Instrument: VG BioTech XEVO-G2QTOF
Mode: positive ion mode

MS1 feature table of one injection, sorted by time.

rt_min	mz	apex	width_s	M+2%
11.11	102.128	7.3e2	2	-
11.12	203.107	6.4e2	3	-
11.12	338.214	5.2e2	2	-
11.12	421.353	4.4e2	2	-
11.12	131.085	4.0e2	1	-
11.12	354.246	3.6e2	1	-
11.12	338.221	8.7e2	1	-
11.12	190.958	8.7e2	6	-
11.12	600.406	7.8e2	1	-
11.12	806.550	4.1e2	1	-
11.12	376.169	6.0e2	1	-
11.12	600.443	3.8e2	1	-
11.12	236.153	4.0e2	1	-
11.12	234.019	3.8e2	1	-
11.12	601.411	3.5e2	1	-
11.13	407.260	3.9e2	2	-
11.13	408.297	4.1e2	2	-
11.13	618.414	3.9e2	1	-
11.13	181.120	6.9e2	2	-
11.13	423.384	3.7e2	1	-
11.13	716.570	3.5e2	2	-
11.13	547.360	6.3e2	3	-
11.13	147.929	5.5e2	1	-
11.14	503.340	7.8e2	2	-
11.14	383.230	3.8e2	2	-
11.14	383.215	5.0e2	2	-
11.14	617.416	4.1e2	1	-
11.14	157.103	3.4e2	1	-
11.14	102.128	7.8e2	2	-
11.14	401.197	6.9e2	1	-
11.14	661.235	6.7e2	2	-
11.14	415.283	5.3e2	1	-
11.14	466.400	4.9e2	1	-
11.14	375.178	4.6e2	1	-
11.14	1279.500	7.9e2	1	-
11.14	661.408	7.8e2	2	-
11.14	422.379	6.1e2	1	-
11.14	85.077	5.8e2	3	-
11.14	653.260	4.0e2	1	-
11.14	231.141	3.7e2	3	-
11.14	333.301	3.5e2	1	-
11.14	422.392	5.5e2	2	-
11.15	421.354	4.5e2	1	-
11.15	802.463	4.4e2	0	-
11.15	637.258	3.7e2	1	-
11.15	661.218	7.0e2	1	-
11.15	1240.532	5.8e2	2	-
11.15	669.256	3.3e2	1	-
11.15	337.217	8.6e2	1	-
11.15	401.192	7.3e2	0	-
11.15	383.223	5.2e2	2	-
11.16	338.220	3.6e2	0	-
11.16	801.463	9.8e2	1	-
11.16	802.447	7.1e2	1	-
11.16	799.451	5.0e2	1	-
11.16	85.079	3.7e2	2	-
11.16	171.152	3.7e2	3	-
11.16	338.345	4.9e2	3	-
11.16	808.553	3.5e2	1	-
11.17	660.220	8.4e2	1	-
11.17	383.220	4.8e2	1	-
11.17	231.100	3.5e2	1	-
11.17	287.165	9.5e2	3	-
11.17	101.071	5.9e2	4	-
11.17	196.066	5.3e2	1	-
11.18	669.298	4.5e2	1	-
11.18	408.301	4.3e2	2	-
11.18	799.440	6.3e2	2	-
11.18	375.172	6.2e2	3	-
11.18	435.283	3.5e2	1	-
11.18	641.300	5.5e2	1	-
11.19	401.203	7.4e2	1	-
11.19	260.174	5.3e2	4	-
11.19	205.097	4.7e2	1	-
11.19	616.399	3.8e2	1	-
11.19	617.413	3.6e2	3	-
11.19	459.305	4.5e2	3	-
11.19	284.295	4.0e2	1	-
11.19	181.123	6.7e2	1	-
11.19	641.290	5.6e2	2	-
11.19	661.408	4.9e2	1	-
11.19	662.410	4.4e2	1	-
11.19	231.103	3.8e2	1	-
11.19	583.442	3.6e2	1	-
11.19	575.104	9.7e2	1	42
11.19	371.104	8.6e2	1	-
11.19	181.126	6.0e2	1	-
11.20	283.222	4.8e2	1	-
11.20	372.099	3.8e2	1	-
11.20	383.212	3.6e2	1	-
11.20	337.222	5.6e2	1	-
11.20	600.398	8.1e2	1	-
11.20	235.146	4.1e2	3	-
11.20	337.211	3.8e2	1	-
11.20	401.195	8.2e2	4	-
11.20	547.366	4.1e2	4	-
11.21	408.297	3.4e2	0	-
11.21	181.121	4.8e2	1	-
11.21	422.382	4.1e2	2	-
11.21	620.257	7.6e2	1	-
11.21	146.979	5.4e2	2	-
11.21	801.462	8.2e2	1	-
11.21	401.189	6.5e2	1	-
11.21	382.248	3.9e2	1	-
11.21	620.272	6.6e2	1	-
11.21	601.421	6.0e2	1	-
11.21	408.304	3.8e2	0	-
11.22	407.257	3.7e2	3	-
11.22	287.166	6.7e2	1	-
11.22	181.121	6.1e2	1	-
11.22	408.298	4.1e2	1	-
11.22	624.285	3.7e2	1	-
11.23	631.226	7.5e2	1	-
11.23	181.124	7.1e2	1	-
11.23	616.417	6.1e2	1	-
11.23	802.466	3.4e2	1	-
11.23	313.272	4.9e2	2	-
11.23	601.412	4.3e2	0	-
11.23	378.268	4.3e2	0	-
11.23	315.197	6.0e2	1	-
11.23	616.409	4.8e2	1	-
11.23	313.277	4.6e2	1	-
11.23	661.412	9.6e2	2	-
11.23	631.236	8.4e2	2	-
11.23	637.267	5.3e2	1	-
11.23	362.233	5.4e2	1	-
11.24	801.447	4.9e2	2	-
11.24	337.219	4.7e2	1	-
11.24	459.305	4.0e2	1	-
11.24	503.339	3.4e2	1	-
11.24	381.242	6.4e2	1	-
11.24	620.258	5.1e2	1	-
11.24	635.408	4.0e2	1	-
11.25	102.128	6.6e2	4	-
11.25	337.219	4.5e2	2	-
11.25	280.101	3.4e2	1	-
11.25	287.165	4.4e2	1	-
11.25	621.284	4.5e2	1	-
11.25	631.240	3.4e2	1	-
11.26	594.272	7.8e2	1	-
11.26	620.263	4.3e2	1	-
11.26	170.100	3.5e2	1	-
11.26	466.417	3.4e2	2	-
11.26	279.098	9.6e2	1	-
11.26	190.961	8.3e2	1	-
11.26	661.415	4.3e2	1	-
11.26	401.192	3.4e2	2	-
11.27	378.261	3.6e2	1	-
11.27	801.452	4.7e2	1	-
11.27	375.180	3.7e2	1	-
11.28	594.287	4.6e2	1	-
11.28	503.335	3.3e2	1	-
11.28	400.191	7.4e2	1	-
11.28	635.408	3.7e2	1	-
11.28	271.281	4.4e2	2	-
11.29	102.127	6.5e2	1	-
11.29	271.274	7.4e2	1	-
11.29	299.204	4.9e2	0	-
11.29	617.405	3.4e2	1	-
11.29	407.305	8.0e2	1	-
11.30	149.931	9.4e2	8	-
11.30	669.290	5.9e2	1	-
11.30	547.361	5.3e2	1	-
11.30	185.096	4.1e2	1	-
11.30	643.405	3.8e2	1	-
11.30	452.288	5.8e2	2	-
11.30	400.190	3.8e2	1	-
11.30	435.287	8.5e2	2	-
11.30	503.338	3.8e2	1	-
11.30	163.113	8.3e2	2	-
11.30	677.406	5.8e2	1	-
11.30	637.263	4.7e2	1	-
11.30	315.198	5.8e2	3	-
11.30	289.181	4.5e2	1	-
11.30	591.386	4.2e2	1	-
11.31	315.193	5.0e2	3	-
11.31	649.430	4.0e2	2	-
11.31	407.260	9.0e2	2	-
11.31	299.706	5.5e2	2	-
11.31	407.294	5.2e2	1	-
11.31	689.412	4.5e2	2	-
11.31	633.420	4.2e2	2	-
11.31	341.212	6.6e2	1	-
11.31	616.406	8.8e2	3	-
11.31	679.438	3.5e2	1	-
11.31	468.285	3.5e2	1	-
11.31	435.295	4.3e2	1	-
11.32	407.304	4.9e2	0	-
11.32	827.466	4.3e2	1	-
11.32	616.424	4.3e2	1	-
11.32	517.348	4.1e2	1	-
11.32	171.152	3.7e2	1	-
11.32	601.419	6.4e2	1	-
11.33	437.413	4.4e2	1	-
11.33	401.190	3.6e2	2	-
11.33	171.149	3.5e2	2	-
11.33	466.411	3.5e2	3	-
11.33	473.325	8.2e2	1	-
11.33	400.201	6.6e2	2	-
11.33	430.303	3.8e2	1	-
11.33	480.427	8.0e2	1	-
11.34	391.341	8.6e2	1	-
11.34	315.197	3.5e2	1	-
11.34	339.345	5.3e2	3	-
11.34	480.281	4.5e2	1	-
11.34	299.201	4.2e2	1	-
11.35	347.317	6.9e2	1	-
11.35	362.242	3.7e2	1	-
11.35	392.369	5.1e2	1	-
11.35	503.330	3.7e2	2	-
11.35	407.301	7.4e2	2	-
11.35	400.195	7.0e2	2	-
11.35	422.305	6.4e2	2	-
11.35	829.485	5.0e2	1	-
11.35	621.274	4.6e2	3	-
11.35	601.413	4.5e2	1	-
11.35	423.308	3.4e2	2	-
11.36	381.243	7.4e2	1	-
11.36	600.427	8.0e2	1	-
11.36	616.400	4.2e2	1	-
11.37	407.300	8.5e2	1	-
11.37	401.194	3.5e2	1	-
11.37	101.071	4.8e2	3	-
11.37	503.339	4.3e2	1	-
11.38	190.958	9.8e2	17	-
11.39	259.169	7.5e2	5	-
11.39	623.288	4.4e2	1	-
11.39	631.395	3.6e2	2	-
11.39	181.122	1.0e3	3	-
11.39	689.414	4.2e2	1	-
11.40	467.278	4.5e2	0	-
11.40	480.277	8.1e2	1	-
11.40	407.258	7.5e2	3	-
11.40	341.214	4.3e2	0	-
11.40	643.405	4.1e2	1	-
11.40	171.151	5.0e2	2	-
11.40	299.201	8.4e2	2	-
11.40	467.282	4.9e2	3	-
11.40	689.404	4.5e2	1	-
11.41	149.931	9.0e2	10	-
11.41	451.283	7.7e2	2	-
11.41	163.112	6.0e2	1	-
11.41	623.276	3.4e2	1	-
11.41	408.260	3.4e2	1	-
11.41	341.209	3.9e2	1	-
11.41	435.295	3.6e2	2	-
11.41	361.245	5.1e2	1	-
11.41	85.076	4.5e2	5	-
11.41	435.286	4.3e2	3	-
11.41	315.194	6.9e2	3	-
11.41	146.981	4.4e2	3	-
11.42	259.170	7.4e2	4	-
11.42	480.272	3.7e2	1	-
11.42	478.412	5.0e2	2	-
11.42	471.319	4.0e2	2	-
11.42	515.338	3.9e2	1	-
11.42	315.199	3.5e2	3	-
11.42	299.196	4.7e2	3	-
11.42	649.133	4.4e2	2	-
11.42	427.275	4.2e2	2	-
11.42	649.109	3.8e2	2	-
11.45	196.064	4.8e2	2	-
11.45	88.075	3.6e2	2	-
11.45	171.148	3.5e2	3	-
11.45	400.196	7.6e2	6	-
11.45	615.390	4.6e2	1	-
11.46	669.471	5.6e2	2	-
11.46	280.098	3.5e2	3	-
11.46	614.426	4.0e2	1	-
11.47	583.413	5.1e2	1	-
11.47	615.409	5.9e2	3	-
11.47	621.284	4.5e2	1	-
11.48	599.394	7.4e2	1	-
11.48	638.283	6.5e2	1	-
11.48	671.283	4.6e2	1	-
11.48	637.264	4.8e2	2	-
11.48	648.265	3.8e2	1	-
11.48	479.280	6.5e2	1	-
11.48	652.285	6.0e2	2	-
11.48	274.137	4.9e2	1	-
11.48	1229.598	3.8e2	1	-
11.49	671.270	9.5e2	1	-
11.49	621.270	7.7e2	3	-
11.49	381.246	5.6e2	1	-
11.49	600.426	5.9e2	1	-
11.49	237.122	4.6e2	1	-
11.49	299.198	3.6e2	1	-
11.49	672.274	3.4e2	2	-
11.49	274.141	9.0e2	1	-
11.49	673.281	3.9e2	1	-
11.50	361.237	6.4e2	1	-
11.50	85.076	4.6e2	2	-
11.50	629.280	3.4e2	1	-
11.50	1212.553	7.1e2	1	-
11.50	648.254	6.6e2	1	-
11.50	479.272	4.3e2	1	-
11.50	637.273	4.2e2	1	-
11.51	671.281	5.2e2	1	-
11.51	638.281	5.6e2	1	-
11.51	624.287	4.5e2	1	-
11.51	149.929	5.6e2	0	-
11.51	361.242	6.6e2	1	-
11.51	640.290	4.5e2	0	-
11.51	274.145	3.6e2	1	-
11.52	101.071	4.7e2	1	-
11.53	338.341	4.2e2	3	-
11.53	600.401	3.4e2	1	-
11.53	293.285	4.9e2	0	-
11.53	311.322	4.3e2	1	-
11.54	399.286	4.0e2	2	-
11.54	147.931	9.8e2	17	-
11.55	646.262	3.8e2	2	-
11.55	361.233	7.8e2	1	-
11.55	319.300	9.3e2	1	-
11.55	85.079	4.2e2	1	-
11.55	259.173	4.9e2	1	-
11.57	361.243	7.0e2	1	-
11.57	401.195	4.3e2	1	-
11.57	338.338	4.3e2	2	-
11.57	400.197	7.0e2	4	-
11.57	146.980	3.7e2	3	-
11.58	625.432	3.7e2	1	-
11.58	407.300	7.1e2	5	-
11.58	259.170	4.8e2	1	-
11.58	626.446	3.5e2	2	-
11.58	284.298	8.9e2	0	-
11.58	102.128	6.3e2	2	-
11.59	280.098	3.9e2	1	-
11.59	234.021	3.4e2	2	-
11.59	632.544	5.9e2	3	-
11.60	259.173	6.1e2	1	-
11.60	626.435	3.9e2	1	-
11.61	625.442	7.4e2	3	-
11.61	102.130	5.0e2	1	-
11.61	401.199	3.7e2	1	-
11.62	400.198	6.3e2	2	-
11.63	167.034	5.4e2	2	-
11.63	606.284	8.3e2	1	-
11.63	149.024	6.0e2	2	-
11.63	171.150	3.7e2	4	-
11.64	941.615	4.5e2	1	-
11.64	625.445	3.9e2	1	-
11.64	362.240	3.3e2	2	-
11.64	407.308	3.4e2	1	-
11.64	430.241	3.4e2	2	-
11.65	400.202	6.9e2	1	-
11.65	941.621	6.2e2	1	-
11.65	606.284	6.9e2	2	-
11.65	171.150	4.3e2	1	-
11.65	101.071	3.5e2	1	-
11.66	854.563	3.8e2	1	-
11.66	941.601	4.5e2	1	-
11.66	259.172	4.5e2	1	-
11.67	853.579	7.7e2	1	-
11.67	400.197	6.3e2	1	-
11.67	809.517	5.2e2	1	-
11.67	853.553	9.7e2	1	-
11.67	606.296	3.8e2	1	-
11.67	85.076	6.0e2	1	-
11.67	608.287	5.3e2	1	-
11.67	810.544	4.3e2	3	-
11.68	196.064	3.7e2	1	-
11.68	854.557	4.1e2	1	-
11.68	788.612	3.4e2	2	-
11.68	608.296	4.2e2	1	-
11.68	196.068	3.9e2	1	-
11.69	144.986	6.5e2	0	-
11.69	854.573	3.9e2	1	-
11.69	146.979	3.6e2	2	-
11.69	744.591	3.9e2	1	-
11.69	700.559	3.7e2	1	-
11.70	606.296	4.9e2	1	-
11.70	766.536	4.8e2	1	-
11.71	721.484	6.9e2	2	-
11.71	588.524	4.5e2	1	-
11.71	722.496	3.8e2	1	-
11.71	680.353	3.7e2	0	-
11.71	684.195	3.3e2	2	-
11.71	769.493	7.2e2	1	-
11.71	259.172	5.1e2	2	-
11.71	794.567	3.8e2	1	-
11.71	747.496	3.4e2	1	-
11.71	698.455	5.2e2	1	-
11.71	817.544	3.5e2	1	-
11.71	761.418	3.4e2	1	-
11.71	633.441	5.4e2	2	-
11.71	788.474	8.2e2	1	-
11.71	677.459	6.5e2	2	-
11.71	695.344	4.2e2	0	-
11.71	739.489	3.7e2	1	-
11.71	338.345	3.4e2	1	-
11.72	656.532	6.5e2	1	-
11.72	770.487	4.1e2	1	-
11.72	747.525	3.9e2	1	-
11.72	834.579	7.1e2	3	-
11.72	259.167	6.2e2	3	-
11.72	680.352	5.3e2	1	-
11.72	848.607	5.0e2	1	-
11.72	821.401	4.9e2	2	-
11.72	721.388	4.9e2	1	-
